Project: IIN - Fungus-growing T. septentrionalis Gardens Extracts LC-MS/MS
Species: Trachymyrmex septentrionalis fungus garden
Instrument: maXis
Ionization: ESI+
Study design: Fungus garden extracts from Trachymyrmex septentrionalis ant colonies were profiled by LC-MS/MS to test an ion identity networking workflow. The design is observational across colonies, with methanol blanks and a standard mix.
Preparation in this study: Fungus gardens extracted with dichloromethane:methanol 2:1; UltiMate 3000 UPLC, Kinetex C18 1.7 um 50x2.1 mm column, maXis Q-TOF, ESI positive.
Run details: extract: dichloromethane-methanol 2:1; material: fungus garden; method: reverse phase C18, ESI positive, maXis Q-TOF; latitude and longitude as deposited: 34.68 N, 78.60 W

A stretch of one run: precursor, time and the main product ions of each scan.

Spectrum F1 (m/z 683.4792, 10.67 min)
615.489 <999> / 616.505 <200> / 617.507 <84> / 337.279 <81> / 615.606 <57> / 313.278 <52> / 394.780 <43> / 681.337 <43> / 161.130 <41> / 376.237 <40> / 650.361 <39> / 664.481 <38> / 167.059 <38> / 311.264 <37> / 488.443 <36> / 619.225 <36> / 681.269 <35> / 311.984 <34> / 163.148 <34> / 174.988 <33> / 343.216 <31> / 546.182 <31> / 642.581 <30>

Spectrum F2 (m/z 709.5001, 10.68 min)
641.514 <999> / 642.507 <562> / 607.395 <190> / 551.332 <162> / 643.516 <155> / 496.247 <133> / 707.493 <112> / 641.450 <103> / 608.379 <102> / 707.577 <101> / 709.500 <101> / 359.254 <98> / 339.284 <91> / 611.467 <91> / 256.008 <89> / 495.269 <86> / 706.623 <82> / 299.257 <78> / 707.184 <78> / 347.318 <70> / 574.548 <70> / 611.512 <68> / 439.201 <65> / 215.159 <64> / 361.287 <64> / 451.281 <64> / 502.411 <63> / 706.156 <61>

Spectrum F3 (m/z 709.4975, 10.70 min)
641.511 <999> / 642.518 <656> / 643.508 <167> / 339.284 <152> / 686.777 <151> / 551.338 <136> / 337.299 <113> / 706.494 <108> / 439.210 <106> / 706.838 <103> / 218.090 <93> / 551.210 <93> / 173.086 <92> / 495.267 <91> / 457.223 <84> / 607.389 <84> / 498.261 <83> / 552.356 <83> / 350.758 <77> / 707.416 <76> / 467.349 <74> / 604.892 <72> / 265.124 <70> / 393.084 <70> / 472.949 <70> / 337.274 <69> / 334.233 <68> / 357.187 <67>

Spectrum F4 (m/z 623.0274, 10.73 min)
540.004 <999> / 623.024 <475> / 393.969 <358> / 558.011 <250> / 455.989 <172> / 475.994 <160> / 413.971 <151> / 541.021 <130> / 351.957 <128> / 477.981 <125> / 457.976 <112> / 289.938 <107> / 269.929 <88> / 411.982 <84> / 517.000 <74> / 593.344 <73> / 331.947 <66> / 188.980 <64> / 373.992 <62> / 311.999 <62> / 229.917 <61> / 373.956 <60> / 228.000 <59> / 287.940 <54> / 191.957 <53> / 621.410 <52> / 332.924 <50> / 182.959 <48>

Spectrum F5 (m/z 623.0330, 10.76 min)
540.012 <999> / 623.038 <907> / 413.984 <421> / 476.014 <277> / 158.964 <254> / 477.997 <245> / 558.020 <245> / 331.956 <231> / 204.983 <193> / 393.973 <185> / 142.944 <179> / 229.921 <178> / 621.395 <178> / 311.942 <176> / 415.964 <162> / 301.010 <146> / 457.994 <139> / 254.987 <137> / 456.016 <136> / 312.003 <132> / 475.981 <129> / 351.704 <128> / 332.975 <125> / 479.992 <125> / 559.034 <123> / 329.955 <122> / 417.012 <120> / 393.928 <118>

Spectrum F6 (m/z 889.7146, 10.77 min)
889.710 <999> / 539.246 <579> / 107.963 <124> / 718.448 <111> / 887.058 <89> / 607.093 <88> / 840.578 <88> / 602.990 <87> / 845.500 <87> / 846.560 <80> / 706.816 <76> / 189.158 <73> / 240.916 <70> / 887.551 <69> / 609.263 <65> / 615.240 <62> / 807.935 <62> / 759.789 <58> / 808.579 <58> / 611.559 <56> / 142.851 <55> / 224.887 <55> / 846.013 <55> / 844.485 <54> / 405.208 <53> / 540.223 <53> / 363.233 <52> / 628.595 <52>

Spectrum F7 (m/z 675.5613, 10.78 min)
675.560 <999> / 468.303 <78> / 145.104 <71> / 545.013 <68> / 201.160 <68> / 427.081 <61> / 644.123 <60> / 673.647 <60> / 505.474 <58> / 507.202 <56> / 617.506 <56> / 608.302 <54> / 409.373 <53> / 123.930 <53> / 652.448 <53> / 479.193 <50> / 217.165 <49> / 645.575 <49> / 605.125 <41> / 576.526 <40> / 506.452 <39> / 629.444 <39> / 469.205 <38> / 464.453 <35> / 406.340 <31> / 657.153 <31> / 672.674 <31> / 660.560 <30>

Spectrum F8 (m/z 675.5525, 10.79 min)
675.557 <999> / 323.276 <108> / 137.130 <101> / 588.502 <95> / 117.955 <91> / 149.094 <88> / 265.203 <87> / 628.369 <82> / 673.680 <73> / 591.542 <72> / 276.992 <69> / 551.918 <68> / 374.929 <67> / 211.087 <64> / 380.870 <63> / 403.117 <60> / 433.290 <59> / 298.278 <58> / 575.497 <55> / 558.204 <54> / 573.327 <54> / 511.143 <52> / 564.955 <52> / 597.730 <52> / 606.468 <51> / 415.279 <48> / 264.242 <46> / 503.332 <44>

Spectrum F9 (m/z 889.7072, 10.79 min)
889.708 <999> / 539.232 <359> / 567.275 <156> / 887.567 <150> / 565.232 <131> / 267.082 <117> / 182.191 <107> / 211.056 <106> / 614.207 <102> / 549.247 <97> / 825.541 <90> / 615.246 <83> / 523.364 <80> / 614.250 <80> / 784.493 <80> / 540.451 <75> / 663.519 <75> / 282.979 <70> / 595.296 <70> / 540.255 <66> / 678.572 <63> / 800.066 <62> / 350.981 <60> / 845.551 <60> / 552.621 <59> / 403.298 <58> / 609.255 <58> / 615.284 <55>

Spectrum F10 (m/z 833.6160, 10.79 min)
833.607 <999> / 267.085 <314> / 773.593 <179> / 285.081 <144> / 774.601 <118> / 355.063 <116> / 831.579 <115> / 356.078 <113> / 299.057 <104> / 165.089 <81> / 797.589 <81> / 111.077 <80> / 243.216 <79> / 184.886 <74> / 221.088 <73> / 149.004 <73> / 239.095 <71> / 763.519 <70> / 135.081 <69> / 158.985 <68> / 242.090 <65> / 677.612 <65> / 249.074 <62> / 286.113 <62> / 415.034 <62> / 287.014 <61> / 158.966 <59> / 719.448 <58>

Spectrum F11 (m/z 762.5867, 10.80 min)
762.589 <999> / 650.476 <335> / 184.070 <162> / 651.451 <158> / 538.350 <153> / 606.457 <126> / 380.208 <121> / 120.970 <120> / 759.589 <118> / 652.471 <102> / 390.197 <99> / 759.426 <99> / 576.429 <97> / 719.468 <97> / 123.116 <93> / 760.446 <90> / 572.347 <88> / 576.392 <86> / 475.344 <84> / 494.349 <83> / 194.083 <78> / 592.495 <77> / 122.975 <76> / 360.251 <76> / 119.085 <74> / 408.175 <74> / 270.101 <72> / 622.496 <71>

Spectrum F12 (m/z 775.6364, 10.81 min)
775.640 <999> / 419.306 <114> / 184.072 <94> / 773.652 <94> / 351.060 <77> / 758.582 <77> / 554.987 <75> / 150.138 <71> / 213.977 <68> / 277.220 <68> / 570.216 <67> / 282.024 <63> / 706.606 <63> / 666.490 <61> / 576.525 <61> / 695.402 <61> / 455.387 <60> / 312.101 <57> / 376.214 <56> / 409.142 <56> / 250.984 <55> / 351.213 <55> / 572.013 <55> / 173.094 <54> / 759.050 <49> / 529.466 <48> / 591.397 <44> / 479.204 <43>

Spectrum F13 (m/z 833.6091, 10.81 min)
833.609 <999> / 285.098 <427> / 355.071 <349> / 831.595 <262> / 267.084 <219> / 267.002 <140> / 317.250 <136> / 221.105 <135> / 429.088 <126> / 226.050 <125> / 677.577 <125> / 287.021 <124> / 241.083 <123> / 359.025 <120> / 219.054 <118> / 239.087 <118> / 798.637 <114> / 829.652 <107> / 281.043 <102> / 646.945 <97> / 661.443 <94> / 773.579 <94> / 539.165 <90> / 721.174 <89> / 149.043 <88> / 299.081 <88> / 341.017 <88> / 796.505 <88>

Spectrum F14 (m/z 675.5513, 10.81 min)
675.558 <999> / 175.110 <351> / 481.951 <285> / 269.232 <274> / 560.466 <260> / 626.998 <230> / 255.136 <224> / 175.136 <221> / 431.025 <202> / 280.261 <163> / 673.551 <160> / 612.511 <149> / 632.425 <149> / 354.163 <138> / 147.124 <133> / 613.562 <130> / 239.252 <127> / 415.348 <119> / 628.961 <119> / 599.362 <111> / 673.446 <108> / 577.984 <102> / 673.107 <80> / 631.402 <77>

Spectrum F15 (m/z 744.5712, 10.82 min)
676.579 <999> / 677.586 <340> / 678.600 <128> / 699.570 <77> / 360.247 <43> / 645.543 <39> / 335.148 <37> / 653.390 <34> / 199.903 <33> / 192.993 <31> / 267.275 <31>

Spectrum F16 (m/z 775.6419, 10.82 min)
775.641 <999> / 184.070 <154> / 179.998 <90> / 773.575 <87> / 772.561 <75> / 759.469 <70> / 337.152 <56> / 437.192 <56> / 180.059 <55> / 748.289 <53> / 750.859 <52> / 587.956 <52> / 185.082 <51> / 147.119 <42> / 262.066 <41> / 773.631 <38> / 377.272 <37> / 383.003 <37> / 733.598 <35> / 711.527 <34> / 719.586 <34> / 158.971 <34> / 707.067 <33> / 261.223 <31> / 575.495 <30> / 688.969 <30> / 305.247 <29> / 687.452 <28>

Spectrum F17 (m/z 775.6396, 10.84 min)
775.643 <999> / 773.601 <244> / 184.073 <123> / 419.807 <86> / 337.005 <85> / 733.504 <82> / 627.011 <79> / 123.117 <78> / 209.116 <76> / 704.313 <72> / 216.011 <68> / 327.064 <68> / 728.456 <68> / 365.243 <66> / 493.302 <63> / 522.377 <63> / 354.770 <62> / 403.325 <62> / 605.426 <62> / 691.970 <62> / 263.002 <61> / 565.029 <60> / 596.376 <60> / 662.499 <57> / 467.114 <53> / 461.221 <52> / 370.172 <51> / 610.000 <50>

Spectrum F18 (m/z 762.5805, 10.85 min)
650.469 <999> / 164.012 <811> / 650.433 <737> / 503.206 <668> / 167.960 <588> / 606.483 <588> / 632.467 <582> / 494.329 <566> / 651.440 <554> / 621.477 <543> / 125.092 <531> / 538.305 <520> / 457.243 <508> / 538.372 <508> / 599.505 <485> / 264.123 <480> / 334.120 <480> / 622.465 <480> / 316.109 <474> / 629.519 <468> / 95.081 <457> / 759.626 <457> / 374.247 <451> / 139.034 <445> / 338.234 <445> / 390.183 <445> / 678.615 <440> / 720.559 <440>

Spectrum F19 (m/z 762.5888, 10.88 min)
762.591 <999> / 621.507 <286> / 759.641 <197> / 760.484 <186> / 759.445 <171> / 705.490 <168> / 164.014 <165> / 651.463 <165> / 184.067 <156> / 446.337 <150> / 146.001 <145> / 120.949 <144> / 362.214 <139> / 316.131 <136> / 620.485 <136> / 216.137 <135> / 287.053 <135> / 760.622 <135> / 721.471 <130> / 372.250 <126> / 607.491 <126> / 597.019 <124> / 262.113 <123> / 301.199 <123> / 255.077 <118> / 468.319 <118> / 653.482 <118> / 650.450 <114>

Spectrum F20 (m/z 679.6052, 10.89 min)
177.165 <999> / 676.570 <881> / 677.577 <563> / 233.186 <415> / 405.348 <406> / 677.403 <388> / 287.238 <381> / 189.135 <339> / 261.219 <336> / 163.003 <309> / 511.065 <285> / 583.893 <285> / 634.262 <273> / 327.267 <270> / 473.337 <267> / 642.577 <263> / 161.103 <260> / 111.106 <257> / 190.171 <257> / 236.208 <251> / 376.229 <245> / 473.401 <242> / 147.116 <236> / 157.981 <230> / 231.209 <230> / 353.970 <230> / 597.970 <212> / 153.148 <209>

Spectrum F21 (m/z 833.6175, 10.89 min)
833.617 <999> / 831.596 <423> / 267.080 <362> / 167.056 <301> / 249.068 <238> / 661.445 <216> / 285.098 <186> / 202.166 <185> / 423.369 <179> / 400.963 <165> / 831.390 <164> / 265.070 <155> / 154.982 <148> / 195.085 <143> / 547.336 <137> / 283.072 <134> / 792.976 <125> / 720.458 <122> / 521.323 <120> / 550.368 <118> / 773.628 <118> / 155.068 <117> / 658.754 <111> / 355.067 <103> / 488.316 <103> / 358.068 <99> / 659.447 <99> / 416.061 <94>

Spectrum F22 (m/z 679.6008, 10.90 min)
679.603 <999> / 135.120 <233> / 233.187 <174> / 161.136 <135> / 677.449 <125> / 191.185 <117> / 405.371 <109> / 163.159 <105> / 121.106 <104> / 423.373 <104> / 175.150 <100> / 597.979 <90> / 177.158 <87> / 173.081 <85> / 287.242 <81> / 149.132 <80> / 677.399 <79> / 246.239 <76> / 631.416 <76> / 182.994 <75> / 184.070 <75> / 599.985 <73> / 477.178 <72> / 163.120 <69> / 676.981 <67> / 240.151 <62> / 203.150 <59> / 220.171 <59>

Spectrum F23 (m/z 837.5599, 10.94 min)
158.966 <999> / 769.570 <422> / 770.607 <366> / 701.585 <272> / 834.664 <240> / 221.085 <220> / 833.603 <214> / 267.062 <196> / 556.668 <196> / 173.079 <186> / 269.100 <180> / 267.090 <172> / 279.118 <162> / 703.002 <154> / 771.726 <150> / 833.660 <150> / 245.219 <148> / 236.131 <146> / 336.152 <144> / 769.528 <142> / 217.152 <138> / 835.339 <136> / 505.263 <134> / 747.328 <126> / 661.270 <124> / 835.447 <116> / 575.516 <106> / 781.602 <104>

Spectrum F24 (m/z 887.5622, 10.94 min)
887.564 <999> / 321.234 <124> / 720.599 <107> / 672.921 <100> / 593.261 <99> / 733.616 <98> / 883.585 <96> / 211.094 <95> / 844.789 <89> / 208.012 <88> / 455.267 <84> / 592.268 <81> / 803.535 <73> / 577.236 <70> / 698.943 <68> / 823.560 <63> / 563.212 <61> / 745.985 <60> / 818.572 <60> / 849.033 <54> / 821.977 <50> / 885.393 <40> / 827.544 <37> / 844.529 <37>

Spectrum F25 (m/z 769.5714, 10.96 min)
701.578 <999> / 423.367 <622> / 702.575 <515> / 445.343 <453> / 769.582 <331> / 424.353 <271> / 404.248 <265> / 463.371 <259> / 184.076 <247> / 164.011 <229> / 767.570 <205> / 238.047 <197> / 195.003 <193> / 703.599 <193> / 173.118 <175> / 135.149 <174> / 185.074 <171> / 275.271 <164> / 273.232 <155> / 246.233 <146> / 235.124 <140> / 606.557 <140> / 371.022 <136> / 489.363 <134> / 739.520 <132> / 479.277 <130> / 149.135 <124> / 357.206 <124>

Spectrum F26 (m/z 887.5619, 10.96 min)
887.555 <999> / 594.289 <199> / 594.225 <164> / 283.036 <145> / 843.613 <107> / 633.423 <105> / 679.646 <101> / 459.222 <98> / 474.225 <98> / 885.555 <98> / 720.607 <88> / 806.630 <87> / 827.503 <87> / 216.906 <85> / 182.129 <81> / 225.049 <81> / 287.146 <78> / 717.503 <78> / 593.265 <74> / 218.101 <71> / 755.282 <71> / 473.225 <70> / 632.446 <70> / 517.272 <67> / 869.513 <67> / 609.295 <66> / 332.105 <63> / 560.156 <58>

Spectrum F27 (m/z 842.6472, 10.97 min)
842.643 <999> / 565.243 <324> / 840.642 <306> / 621.336 <194> / 703.568 <185> / 769.839 <152> / 383.288 <142> / 723.662 <142> / 163.005 <140> / 480.294 <133> / 280.099 <123> / 504.248 <121> / 255.155 <119> / 444.456 <119> / 839.484 <119> / 703.515 <118> / 315.195 <114> / 801.005 <114> / 584.273 <104> / 840.695 <102> / 536.997 <100> / 428.362 <97> / 785.588 <97> / 771.594 <93> / 730.523 <90> / 731.552 <90> / 656.417 <87> / 704.596 <85>

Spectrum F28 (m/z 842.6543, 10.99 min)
842.665 <999> / 158.962 <198> / 503.241 <127> / 730.515 <126> / 248.131 <106> / 840.646 <102> / 288.260 <97> / 239.104 <96> / 156.982 <91> / 617.248 <91> / 200.876 <90> / 317.212 <88> / 169.003 <81> / 840.592 <81> / 503.317 <78> / 839.636 <78> / 773.610 <76> / 367.008 <72> / 802.990 <67> / 704.620 <64> / 827.841 <62> / 770.573 <58> / 771.576 <58> / 429.523 <56> / 676.599 <56> / 786.584 <53> / 798.547 <51> / 651.518 <50>

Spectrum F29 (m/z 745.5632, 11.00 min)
745.562 <999> / 99.085 <140> / 521.319 <130> / 742.494 <129> / 676.579 <127> / 423.369 <110> / 700.938 <109> / 333.033 <104> / 405.856 <89> / 576.925 <89> / 633.483 <86> / 423.125 <84> / 676.233 <81> / 503.023 <80> / 634.433 <79> / 309.248 <77> / 639.052 <77> / 700.778 <77> / 679.546 <76> / 633.417 <75> / 437.199 <73> / 679.600 <69> / 743.470 <69> / 463.343 <66> / 489.199 <63> / 602.534 <63> / 717.589 <62> / 743.159 <61>

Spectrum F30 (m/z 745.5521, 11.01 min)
633.437 <999> / 634.454 <715> / 424.368 <290> / 635.444 <290> / 743.447 <279> / 353.288 <276> / 349.215 <271> / 113.077 <266> / 300.008 <261> / 467.093 <243> / 478.330 <243> / 173.083 <235> / 491.337 <227> / 423.356 <224> / 409.175 <217> / 289.255 <211> / 473.458 <209> / 577.266 <206> / 523.310 <190> / 365.156 <188> / 743.628 <188> / 727.042 <183> / 657.326 <180> / 698.027 <175> / 743.524 <159> / 162.024 <154> / 361.269 <154> / 521.299 <143>
